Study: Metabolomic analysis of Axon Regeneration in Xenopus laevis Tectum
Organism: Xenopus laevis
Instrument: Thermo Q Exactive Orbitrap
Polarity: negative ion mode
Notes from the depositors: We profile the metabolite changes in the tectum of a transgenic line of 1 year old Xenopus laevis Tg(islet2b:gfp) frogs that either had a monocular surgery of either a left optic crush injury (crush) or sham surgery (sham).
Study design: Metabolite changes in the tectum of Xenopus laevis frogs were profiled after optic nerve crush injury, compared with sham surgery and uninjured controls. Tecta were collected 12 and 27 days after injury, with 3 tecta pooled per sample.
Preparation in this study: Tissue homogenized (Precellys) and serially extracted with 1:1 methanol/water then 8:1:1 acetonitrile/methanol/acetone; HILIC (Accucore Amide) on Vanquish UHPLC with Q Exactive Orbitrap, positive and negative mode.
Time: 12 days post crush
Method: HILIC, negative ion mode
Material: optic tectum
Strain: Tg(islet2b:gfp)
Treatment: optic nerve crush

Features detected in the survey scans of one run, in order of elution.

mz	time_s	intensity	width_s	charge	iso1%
125.8981	126	1.2e4	10	-	-
142.8957	126	1.2e4	7	-	-
326.8304	126	1.0e4	8	-	-
196.9466	126	1.0e4	5	-	-
224.8033	126	1.0e4	9	-	-
238.8582	126	8.1e3	9	-	-
118.0135	126	7.1e3	19	-	-
169.8488	126	6.1e3	13	-	-
199.8864	126	5.7e3	10	-	-
191.9313	126	5.2e3	5	-	-
332.9223	126	5.0e3	7	-	-
265.8775	126	5.0e3	6	-	-
173.0843	127	2.1e4	4	-	-
172.0829	127	1.0e4	6	-	-
156.0558	127	7.7e3	4	-	-
190.9279	129	5.5e4	4	-	-
193.8150	129	5.4e4	5	-	-
107.9927	129	3.4e4	6	-	-
144.9909	129	3.3e4	6	-	-
236.0958	129	1.0e4	6	-	-
224.8266	129	8.2e3	6	-	-
316.9482	129	7.2e3	8	-	-
164.0040	131	1.1e5	6	1	3
134.8650	131	1.0e5	5	-	-
386.0749	131	8.0e4	5	1	15
92.0058	131	8.0e4	7	-	-
214.1346	131	7.9e4	6	1	15
254.0122	131	7.9e4	4	-	-
190.9999	131	7.7e4	7	1	6
252.0143	131	7.7e4	4	-	-
186.1031	131	7.4e4	4	1	10
245.7524	131	6.7e4	4	-	-
200.1188	131	5.4e4	7	1	11
134.0462	131	5.3e4	5	-	-
381.1604	131	5.3e4	4	1	24
105.9593	131	5.2e4	5	-	-
206.7889	131	5.2e4	7	-	-
138.0046	131	5.0e4	6	-	-
204.7911	131	4.8e4	7	-	-
328.1282	131	4.7e4	7	-	-
255.8222	131	4.5e4	4	-	-
257.8193	131	4.5e4	4	-	-
148.0065	131	4.1e4	7	-	-
207.8364	131	4.1e4	7	-	-
173.0844	131	3.8e4	4	1	8
168.9886	131	3.7e4	8	-	-
300.0968	131	3.7e4	7	-	-
391.1892	131	3.7e4	5	1	29
205.8393	131	3.6e4	7	-	-
208.7862	131	3.0e4	9	-	-
180.9725	131	2.9e4	7	-	-
314.1126	131	2.8e4	7	1	18
194.9881	131	2.8e4	13	1	6
285.7079	131	2.7e4	5	-	-
287.7055	131	2.6e4	4	-	-
206.0124	131	2.6e4	7	-	-
126.9213	131	2.5e4	7	-	-
256.0496	131	2.3e4	7	1	13
78.9176	131	2.3e4	6	-	-
190.0035	131	2.2e4	6	-	-
298.9432	131	2.1e4	5	-	-
124.9233	131	2.1e4	7	-	-
218.8169	131	2.0e4	5	-	-
118.0036	131	2.0e4	7	-	-
345.1836	131	1.9e4	6	1	23
82.9529	131	1.9e4	7	-	-
220.8140	131	1.8e4	5	-	-
170.0232	131	1.8e4	4	-	-
418.0812	131	1.8e4	6	1	28
277.1308	131	1.7e4	7	-	-
180.0521	131	1.7e4	4	-	-
249.0994	131	1.5e4	9	-	-
594.3226	131	1.5e4	7	1	34
232.1090	131	1.4e4	7	-	-
259.8164	131	1.4e4	6	-	-
237.7650	131	1.4e4	4	-	-
209.8333	131	1.4e4	4	-	-
287.0781	131	1.4e4	7	-	-
263.1152	131	1.2e4	7	-	-
231.0708	131	1.2e4	4	-	-
289.7030	131	1.2e4	4	-	-
283.7100	131	1.2e4	4	-	-
260.1406	131	1.2e4	7	1	13
121.0033	131	1.2e4	6	-	-
321.1030	131	1.1e4	4	-	-
246.1248	131	1.1e4	7	-	-
197.0424	131	1.1e4	4	-	-
156.0558	131	9.7e3	3	-	-
222.0800	131	9.2e3	8	-	-
248.0401	131	8.7e3	5	-	-
259.0012	131	8.4e3	9	-	-
222.8111	131	6.8e3	5	-	-
219.0903	131	6.7e3	6	-	-
318.0873	131	6.5e3	6	-	-
368.0841	131	6.3e3	6	-	-
518.0749	131	6.0e3	5	-	-
423.2074	131	5.7e3	3	-	-
789.5209	131	5.4e3	6	-	-
104.9527	131	5.1e3	8	-	-
144.9908	133	3.4e4	4	-	-
148.9516	137	1.5e4	12	-	-
113.9878	139	5.2e4	7	-	-
107.9927	140	9.0e4	4	-	-
214.8797	140	6.5e4	4	-	-
186.0014	140	5.5e4	6	-	-
170.8702	140	4.8e4	6	-	-
221.8003	140	3.0e4	5	-	-
191.8546	140	3.0e4	5	-	-
138.8592	140	3.0e4	5	-	-
223.7983	140	2.6e4	5	-	-
157.8703	140	2.2e4	20	-	-
225.7956	140	2.2e4	6	-	-
137.0082	140	2.1e4	3	-	-
185.8652	140	1.7e4	7	-	-
233.8083	140	1.6e4	9	-	-
124.9233	140	1.5e4	15	-	-
80.9156	140	1.3e4	5	-	-
192.9284	140	1.1e4	7	-	-
269.7463	140	6.9e3	7	-	-
89.0232	140	6.8e3	6	-	-
98.9479	140	5.0e3	6	-	-
178.9766	141	8.1e4	4	-	-
173.0844	143	1.0e5	6	1	10
386.0750	143	1.0e5	6	1	17
190.9999	143	1.0e5	6	1	4
391.1893	143	9.4e4	6	-	-
68.9944	143	8.9e4	10	-	-
209.0676	143	8.4e4	7	-	-
255.8222	143	7.9e4	6	-	-
257.8193	143	7.6e4	7	-	-
381.1604	143	7.5e4	6	-	-
252.0143	143	5.9e4	8	-	-
254.0122	143	5.8e4	7	-	-
138.0046	143	5.7e4	6	-	-
144.9909	143	5.5e4	32	-	-
168.9886	143	5.4e4	6	1	5
300.0968	143	5.2e4	7	-	-
245.7524	143	5.1e4	6	-	-
314.1126	143	4.5e4	6	-	-
345.1836	143	4.4e4	8	-	-
206.0124	143	4.3e4	6	-	-
156.0559	143	4.2e4	5	-	-
194.9881	143	4.1e4	18	-	-
180.8118	143	3.9e4	12	-	-
157.8715	143	3.6e4	4	-	-
228.9939	143	3.0e4	7	-	-
180.8129	143	2.9e4	16	-	-
259.8164	143	2.8e4	10	-	-
203.7987	143	2.8e4	6	-	-
190.0036	143	2.7e4	6	-	-
211.0647	143	2.5e4	7	-	-
218.8169	143	2.3e4	9	-	-
287.0781	143	2.3e4	6	-	-
222.7646	143	2.2e4	9	-	-
180.0521	143	2.2e4	7	-	-
383.1575	143	2.1e4	8	-	-
236.0958	143	2.1e4	6	-	-
222.0801	143	2.1e4	7	-	-
594.3226	143	2.0e4	6	1	51
277.1307	143	1.9e4	6	-	-
118.0036	143	1.9e4	7	-	-
258.9848	143	1.9e4	9	-	-
182.9880	143	1.8e4	6	-	-
264.1356	143	1.6e4	8	-	-
121.0033	143	1.6e4	6	-	-
368.0842	143	1.3e4	8	-	-
329.1314	143	1.2e4	8	-	-
318.0873	143	1.1e4	8	-	-
259.0012	143	1.1e4	6	-	-
219.0905	143	1.1e4	7	-	-
249.0994	143	1.1e4	10	-	-
220.7665	143	1.0e4	7	-	-
117.0182	143	1.0e4	7	-	-
287.7056	143	9.9e3	4	-	-
135.0190	143	9.7e3	7	-	-
433.2362	143	9.5e3	6	-	-
224.8267	143	9.4e3	12	-	-
224.0772	143	8.6e3	6	-	-
518.0746	143	7.5e3	9	-	-
238.8582	143	7.3e3	8	-	-
222.8111	143	7.2e3	7	-	-
126.9040	143	6.5e3	13	-	-
117.0195	143	6.4e3	9	-	-
287.1515	143	5.7e3	4	-	-
789.4639	143	5.5e3	8	-	-
279.0561	143	5.1e3	12	-	-
423.2228	143	5.0e3	6	-	-
298.9431	145	2.1e4	5	-	-
213.9822	145	1.2e4	7	-	-
328.1281	146	7.9e4	7	-	-
148.0065	146	7.8e4	7	-	-
207.8363	146	7.0e4	5	-	-
256.0496	146	6.9e4	7	1	15
135.9700	146	6.6e4	7	-	-
205.8393	146	6.5e4	6	-	-
198.8079	146	6.4e4	7	-	-
105.9593	146	5.5e4	7	-	-
158.8459	146	5.0e4	5	-	-
157.8716	146	4.6e4	7	-	-
204.7912	146	4.0e4	10	-	-
